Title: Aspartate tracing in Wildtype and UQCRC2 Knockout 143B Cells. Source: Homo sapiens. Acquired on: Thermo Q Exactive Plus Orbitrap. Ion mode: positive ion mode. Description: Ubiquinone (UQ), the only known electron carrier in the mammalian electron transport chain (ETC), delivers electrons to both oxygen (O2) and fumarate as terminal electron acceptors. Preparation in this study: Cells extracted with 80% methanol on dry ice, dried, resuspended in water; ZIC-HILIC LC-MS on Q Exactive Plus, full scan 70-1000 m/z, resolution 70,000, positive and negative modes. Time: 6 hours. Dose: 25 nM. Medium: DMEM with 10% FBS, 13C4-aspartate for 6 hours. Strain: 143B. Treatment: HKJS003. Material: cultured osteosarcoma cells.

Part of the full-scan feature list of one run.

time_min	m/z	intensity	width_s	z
7.15	284.135	3.3e4	16	-
7.17	285.069	4.5e4	7	-
7.17	226.180	4.4e4	38	-
7.17	212.074	3.2e4	13	-
7.17	402.321	2.9e4	17	-
7.17	226.216	2.6e4	12	-
7.20	274.187	9.1e4	16	-
7.20	168.123	5.5e4	67	-
7.20	88.079	5.4e4	13	-
7.20	248.027	4.4e4	15	-
7.20	103.039	3.1e4	20	-
7.20	139.086	2.9e4	33	-
7.22	251.185	3.1e4	19	-
7.22	177.127	3.1e4	23	-
7.24	156.991	2.7e5	73	-
7.24	385.127	1.2e5	23	-
7.24	89.108	3.0e4	23	-
7.27	158.986	1.2e5	67	-
7.27	275.090	8.7e4	41	-
7.27	197.089	7.7e4	15	-
7.27	161.132	4.8e4	49	-
7.27	309.041	3.5e4	6	-
7.27	163.123	3.1e4	22	-
7.27	166.097	2.7e4	15	-
7.29	82.014	2.2e5	55	-
7.29	88.078	1.6e5	7	-
7.29	402.144	1.5e5	16	1
7.29	213.123	1.3e5	44	-
7.29	168.102	6.3e4	129	-
7.29	212.033	5.9e4	34	-
7.29	137.071	4.4e4	54	-
7.29	122.071	4.4e4	15	-
7.29	274.057	4.2e4	32	-
7.29	121.101	4.2e4	17	-
7.29	166.975	3.5e4	16	-
7.29	708.510	2.9e4	13	-
7.29	213.184	2.5e4	22	-
7.32	124.041	8.6e4	28	-
7.32	165.102	2.9e4	23	-
7.32	156.981	2.4e4	13	-
